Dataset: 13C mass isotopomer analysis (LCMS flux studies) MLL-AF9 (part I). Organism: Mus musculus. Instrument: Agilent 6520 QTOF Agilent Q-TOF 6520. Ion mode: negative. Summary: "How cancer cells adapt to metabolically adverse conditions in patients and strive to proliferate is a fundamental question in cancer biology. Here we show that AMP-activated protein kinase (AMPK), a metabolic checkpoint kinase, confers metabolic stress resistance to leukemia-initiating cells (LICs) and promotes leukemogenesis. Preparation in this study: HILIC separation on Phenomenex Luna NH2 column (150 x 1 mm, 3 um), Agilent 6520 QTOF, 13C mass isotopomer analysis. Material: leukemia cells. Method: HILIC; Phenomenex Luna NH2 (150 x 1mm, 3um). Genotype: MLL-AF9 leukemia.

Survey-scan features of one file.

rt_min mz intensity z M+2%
14.28 258.036 6.1e3 - -
14.30 218.033 2.1e4 - -
14.30 220.031 7.3e3 - -
14.32 168.041 7.3e4 1 -
14.32 242.078 8.4e3 - -
14.43 431.226 9.5e3 - -
14.47 395.254 7.7e3 1 16
14.48 984.464 1.0e4 1 17
14.50 824.378 6.9e4 1 12
14.52 854.389 1.0e4 1 15
14.52 379.999 9.1e3 1 48
14.52 344.030 8.0e3 - -
14.52 177.033 6.4e3 - -
14.53 143.045 2.1e4 1 -
14.53 128.035 1.6e4 - -
14.53 260.088 8.4e3 - -
14.53 640.139 7.6e3 1 13
14.53 796.225 7.0e3 1 18
14.55 306.075 1.9e6 1 6
14.55 635.140 2.0e4 1 19
14.55 228.098 1.3e4 - -
14.55 651.108 1.2e4 1 19
14.55 366.040 6.5e3 1 -
14.57 272.088 8.2e4 1 -
14.57 328.057 4.5e4 1 6
14.57 288.065 1.1e4 - -
14.57 254.077 1.0e4 1 -
14.57 160.006 7.5e3 - -
14.63 140.011 9.6e3 - -
14.67 615.262 6.2e3 - -
14.70 567.296 1.1e4 1 11
14.72 353.048 4.0e4 - -
14.72 354.052 2.2e4 - -
14.73 274.087 8.9e3 1 -
14.73 356.050 6.5e3 - -
14.75 454.110 1.1e4 1 14
14.75 319.084 6.8e3 - -
14.78 318.076 3.7e4 - -
14.80 245.114 1.2e4 - -
14.82 229.135 9.7e3 - -
14.83 293.114 7.0e3 1 -
14.85 231.098 6.5e3 - -
14.88 224.023 7.9e3 - -
14.90 203.067 6.4e3 - -
14.93 257.078 9.7e3 - -
14.97 243.062 2.5e4 1 -
14.97 231.062 2.4e4 1 -
14.98 188.056 5.3e4 - -
14.98 261.072 1.5e4 - -
14.98 144.066 8.0e3 - -
14.98 233.078 7.3e3 - -
15.00 218.066 8.5e4 1 6
15.02 187.096 1.7e4 - -
15.03 174.040 1.7e5 1 2
15.03 130.050 3.9e4 - -
15.03 161.044 3.4e4 1 4
15.03 452.166 1.4e4 1 -
15.03 204.050 8.1e3 - -
15.05 422.155 1.1e4 1 -
15.07 147.030 2.0e5 1 1
15.08 129.018 7.5e4 - -
15.08 251.003 1.2e4 1 -
15.10 303.053 6.3e3 - -
15.13 289.038 1.8e4 - -
15.17 117.018 3.2e4 1 -
15.22 241.142 7.8e3 1 -
15.23 308.990 4.3e4 1 9
15.25 133.013 5.5e5 1 2
15.25 115.003 1.6e5 1 -
15.25 275.020 1.5e5 1 5
15.25 274.023 3.5e4 - -
15.25 71.014 3.0e4 - -
15.25 386.967 8.2e3 1 16
15.27 613.138 3.9e4 1 12
15.32 572.076 1.2e4 1 7
15.33 572.080 1.2e4 1 6
15.35 248.974 1.7e4 - -
15.35 313.044 7.6e3 - -
15.37 236.987 3.8e4 1 6
15.37 314.047 9.3e3 - -
15.37 315.050 6.1e3 - -
15.38 132.030 2.6e4 - -
15.38 129.018 1.3e4 1 -
15.40 129.020 1.1e4 1 -
15.40 175.038 1.1e4 1 -
15.40 300.048 6.5e3 1 -
15.43 378.096 2.3e4 1 10
15.43 302.532 6.5e3 1 -
15.43 253.037 6.4e3 - -
15.45 628.055 1.7e4 1 10
15.45 563.066 6.5e3 1 -
15.47 606.073 5.4e5 1 9
15.47 122.906 1.0e4 - -
15.47 610.084 9.2e3 1 -
15.47 784.148 7.2e3 1 14
15.50 535.035 1.3e4 1 10
15.52 171.064 1.8e4 1 -
15.52 127.075 7.7e3 - -
15.52 587.028 7.2e3 - -
15.52 618.084 6.7e3 1 20
15.53 565.046 2.5e5 1 -
15.53 567.053 1.1e5 1 18
15.55 171.005 2.0e4 1 -
15.55 173.011 7.2e3 - -
15.58 382.099 2.7e4 1 5
15.58 174.938 1.6e4 - -
15.58 425.079 1.1e4 1 11
15.58 664.116 7.9e3 1 9
15.60 229.010 2.8e4 1 6
15.62 288.949 1.8e4 1 13
15.62 289.032 1.5e4 - -
15.62 321.048 9.2e3 - -
15.67 259.021 3.0e4 1 -
15.67 261.028 2.6e4 - -
15.68 275.087 7.4e3 1 -
15.72 322.043 9.6e4 - -
15.73 373.099 4.8e4 1 3
15.75 1079.529 6.0e3 2 -
15.80 323.028 3.2e5 1 5
15.80 326.037 1.2e4 - -
15.80 380.985 7.9e3 1 -
15.82 401.004 2.4e4 1 12
15.82 647.062 2.0e4 - -
15.82 382.989 7.7e3 1 12
15.83 670.090 3.6e4 1 10
15.83 210.999 7.4e3 1 -
15.85 424.031 1.9e4 1 -
15.85 349.064 6.4e3 - -
15.87 346.055 5.0e5 1 3
15.87 693.117 3.5e4 1 9
15.87 112.936 6.9e3 - -
15.88 404.012 1.7e4 1 57
15.93 236.023 1.9e4 - -
16.00 601.321 6.8e3 1 -
16.02 330.917 8.1e3 - -
16.05 250.037 1.6e4 1 -
16.05 441.131 1.1e4 1 52
16.08 810.734 1.6e4 3 -
16.08 588.072 1.2e4 1 8
16.08 247.040 7.8e3 - -
16.12 258.920 2.6e4 - -
16.12 606.074 6.1e3 1 -
16.13 257.924 6.3e3 - -
16.20 611.143 1.3e5 1 13
16.20 305.067 2.1e4 2 -
16.20 633.125 8.1e3 1 16
16.20 649.096 6.3e3 1 17
16.30 558.063 9.0e3 1 8
16.32 294.879 6.5e3 - -
16.33 374.845 1.2e4 - -
16.33 356.839 6.7e3 - -
16.35 236.903 2.7e4 - -
16.35 314.883 2.5e4 - -
16.35 254.913 1.8e4 1 6
16.35 312.891 1.2e4 1 -
16.35 334.878 8.0e3 - -
16.35 434.814 6.9e3 1 64
16.37 174.946 4.5e4 - -
16.37 234.913 2.7e4 - -
16.37 296.869 1.8e4 1 10
16.37 252.923 1.3e4 - -
16.37 374.847 1.3e4 1 26
16.37 216.927 1.1e4 - -
16.37 394.846 6.1e3 1 16
16.38 176.936 1.4e4 - -
16.40 194.945 1.3e4 - -
16.43 134.894 2.4e4 1 35
16.50 991.488 1.5e4 1 -
16.50 991.688 1.4e4 1 -
16.50 991.889 1.1e4 - -
16.50 991.287 1.1e4 1 -
16.50 992.090 8.3e3 - -
16.50 826.074 6.9e3 - -
16.52 232.919 6.2e3 - -
16.65 247.056 3.5e4 1 -
16.65 261.072 2.2e4 1 -
16.67 229.046 1.7e4 1 -
16.68 317.098 1.0e4 - -
16.73 362.050 1.3e5 1 4
16.73 303.083 1.4e4 - -
16.73 771.283 9.9e3 1 14
16.73 440.027 6.0e3 1 -
16.77 289.067 3.3e4 1 -
16.77 271.056 2.0e4 - -
16.95 347.039 9.7e4 1 7
16.97 147.029 6.8e3 1 13
16.97 411.077 6.2e3 1 22
16.98 191.019 4.1e5 1 12
16.98 294.993 7.9e4 1 16
16.98 293.996 1.9e4 - -
16.98 129.018 1.4e4 1 -
16.98 173.007 8.8e3 1 -
17.00 111.008 3.3e4 1 12
17.05 248.023 8.1e3 - -
17.05 205.034 6.3e3 1 -
17.05 126.055 6.2e3 - -
17.07 204.032 1.2e4 - -
17.13 422.088 6.9e3 1 18
17.15 175.025 2.7e4 1 4
17.15 157.013 1.5e4 1 -
17.28 579.027 2.3e4 1 14
17.33 742.068 1.3e4 1 7
17.48 196.974 7.0e3 - -
17.50 441.131 7.6e3 - -
17.70 402.009 2.2e4 1 5
17.73 247.040 7.6e3 - -
17.75 168.989 7.4e3 1 -
17.92 402.994 6.4e4 1 6
17.92 440.949 1.2e4 1 14
18.00 426.022 2.6e5 1 4
18.00 463.977 3.6e4 1 11
18.00 499.953 2.2e4 1 41
18.00 537.909 1.4e4 1 51
18.00 346.056 8.1e3 - -
18.02 503.997 6.6e3 - -
18.17 996.011 7.9e3 1 -
18.60 500.021 2.0e4 1 12
18.60 230.528 8.9e3 2 -
18.62 462.065 4.5e4 1 8
18.67 481.975 6.4e3 - -
18.68 338.987 7.1e3 1 -
18.77 442.015 9.7e3 1 5
18.82 505.987 9.1e4 1 5
18.82 217.002 9.3e3 1 -
18.82 617.872 7.8e3 1 57
18.82 563.932 7.5e3 1 85
18.82 581.899 7.2e3 1 22
18.83 543.942 3.3e4 1 12
18.83 527.964 6.7e3 1 11
18.85 426.020 1.3e4 1 -
18.90 482.960 1.7e4 1 9
18.92 520.915 6.6e3 1 14
19.10 744.084 8.0e3 1 -
22.23 276.930 7.3e3 - -
22.35 258.920 5.2e4 - -
22.48 330.917 1.4e4 - -
22.58 259.920 1.0e4 - -
22.70 257.923 1.3e4 - -
22.70 332.915 6.8e3 - -
23.25 260.918 7.3e3 - -
23.77 312.907 1.2e4 - -
25.57 336.897 1.1e4 - -
26.25 208.933 9.6e3 - -
26.28 232.923 1.7e4 - -
26.32 172.956 3.3e4 - -
26.33 664.317 6.9e3 1 52
26.35 154.946 1.9e4 - -
26.72 235.180 2.0e4 - -
26.72 271.153 1.4e4 - -
26.78 514.670 9.0e3 2 -
26.78 1030.353 8.9e3 1 26
26.82 325.033 2.0e4 1 40
26.82 289.057 9.0e3 1 -
26.83 271.100 5.2e4 1 7
26.83 211.078 3.1e4 1 7
26.83 59.014 2.9e4 - -
26.83 93.034 1.5e4 - -
26.83 563.115 8.7e3 1 57
26.85 447.016 9.0e3 1 48
26.92 399.051 3.3e4 1 46
26.95 311.167 2.2e4 1 8
26.97 247.041 7.2e3 - -
27.00 255.232 2.5e4 1 -
27.02 325.183 1.3e4 1 11
27.02 281.247 6.1e3 1 -
27.05 285.097 1.5e5 1 9
27.05 345.116 3.7e4 1 -
27.05 321.073 3.3e4 1 37
27.07 459.017 1.6e4 1 -
27.07 461.023 9.9e3 1 -
27.08 473.070 1.5e4 1 55
27.08 339.199 8.6e3 1 10
27.20 519.109 3.1e5 1 49
27.20 283.262 7.1e3 - -
27.23 383.066 3.0e4 1 72
27.30 533.037 1.4e4 1 61
27.32 547.095 6.7e3 1 53
27.33 359.116 4.1e4 1 17
27.33 395.092 2.1e4 1 50
27.35 223.027 6.3e3 1 -
27.40 543.099 2.5e4 1 37
27.42 405.155 5.9e5 1 11
27.42 465.175 2.6e5 1 13
27.42 579.076 7.5e4 1 58
27.43 441.131 2.1e6 1 43
27.43 445.130 8.5e4 1 4
27.43 593.128 5.4e4 1 55
27.43 760.512 4.4e4 1 14
27.43 599.230 2.3e4 1 24
27.43 539.140 1.2e4 1 29
27.43 597.117 6.6e3 1 -
27.55 810.527 2.4e4 1 -
27.56 457.065 8.5e3 - -
27.58 455.058 1.6e4 1 -
27.58 258.920 1.1e4 1 15
27.58 479.103 6.9e3 1 24
27.60 653.093 5.0e4 1 62
27.65 645.448 6.3e3 - -
27.66 469.110 1.5e4 1 53
27.66 433.135 7.2e3 1 26
27.71 786.528 1.7e5 1 13
27.71 667.145 1.9e4 1 69
27.71 671.464 6.9e3 - -
27.75 579.092 1.0e4 - -
27.81 515.149 1.9e5 1 48
27.81 479.172 3.4e4 1 19
27.86 713.184 1.3e5 1 62
27.88 659.197 2.1e4 1 34
27.88 465.128 1.8e4 - -
27.96 727.113 9.9e3 - -
27.96 729.112 7.7e3 1 30
28.05 777.150 1.5e4 1 -
28.06 737.178 6.7e3 1 -
28.08 773.152 9.5e4 1 69
28.08 577.123 3.0e4 1 45
28.08 833.119 6.8e3 1 79
28.10 776.152 3.0e4 - -
28.11 576.118 1.7e4 - -
28.13 746.531 6.7e3 1 -
28.16 575.117 4.0e4 - -
28.20 787.204 1.5e4 1 67
28.23 553.193 7.2e3 - -
28.26 589.169 4.3e4 1 54
28.28 714.507 1.4e4 - -
28.36 774.531 7.3e3 - -
28.38 812.543 1.3e4 1 -
28.41 635.208 5.9e5 1 54
28.43 599.231 7.4e4 1 21
28.53 391.288 1.1e4 - -
28.55 847.170 1.3e4 1 76
28.58 647.464 1.6e4 - -
28.58 673.482 1.3e4 - -
28.58 715.510 6.5e3 - -
28.60 367.243 5.2e4 1 -
28.61 887.564 7.6e3 - -
28.63 648.467 6.9e3 - -
28.65 649.136 6.1e3 3 -
28.66 675.491 9.8e3 1 -
28.68 369.240 2.1e4 - -
28.71 740.522 1.1e4 - -
28.75 723.512 2.2e4 - -
28.80 663.189 1.1e4 1 63
28.83 695.175 1.5e5 1 60
28.85 445.235 6.5e3 - -
28.86 907.262 1.9e4 1 73
28.93 443.239 1.4e4 1 -
28.96 709.226 2.1e4 1 62
29.00 393.276 1.3e4 1 -
29.00 837.550 7.1e3 - -
29.08 838.558 1.2e4 1 17
29.10 853.274 8.5e3 1 47
29.13 866.575 6.8e3 - -
29.16 863.566 1.7e5 1 -
29.20 967.229 1.7e4 - -
29.23 865.572 2.6e4 - -
29.26 969.228 1.4e4 - -
29.30 968.231 1.3e4 - -
29.31 970.230 8.0e3 - -
29.61 365.263 7.0e3 - -
29.63 890.588 1.3e4 - -
29.66 788.544 1.4e5 - -
29.66 790.551 1.9e4 - -
29.68 889.581 2.3e4 - -
29.70 389.308 1.7e4 1 -
29.71 789.547 6.5e4 - -
29.73 575.499 1.3e4 - -
29.75 722.512 4.0e4 - -
29.81 833.284 8.3e3 1 12
29.88 829.285 5.2e4 1 66
29.88 793.307 7.3e3 1 43
30.03 574.495 3.3e4 - -
30.15 748.527 1.5e4 - -
30.15 576.495 1.5e4 - -
30.20 672.491 6.7e3 - -
30.31 749.530 8.0e3 - -
30.43 819.594 7.8e3 - -
30.45 796.546 2.1e4 1 -
30.50 889.251 8.1e3 1 75
30.53 795.550 2.3e4 - -
30.61 818.591 1.5e4 - -
30.63 794.547 4.6e4 - -
31.00 698.512 4.9e4 - -
31.06 699.512 2.5e4 1 -
31.16 724.526 2.0e4 - -
31.23 744.554 1.7e4 - -
31.35 725.529 9.7e3 - -
31.36 516.282 8.3e3 - -
31.36 745.557 8.0e3 - -
31.40 821.575 1.4e4 - -
31.41 517.277 9.4e3 - -
31.43 515.280 1.9e4 - -
31.53 820.566 2.9e4 - -
31.65 822.569 1.3e4 - -
31.78 1023.361 8.7e3 1 -
31.83 1025.361 7.6e3 1 33
32.21 790.539 1.7e4 1 -
33.23 890.640 1.5e4 - -
33.35 891.636 9.4e3 1 -
33.38 996.009 1.2e4 1 -
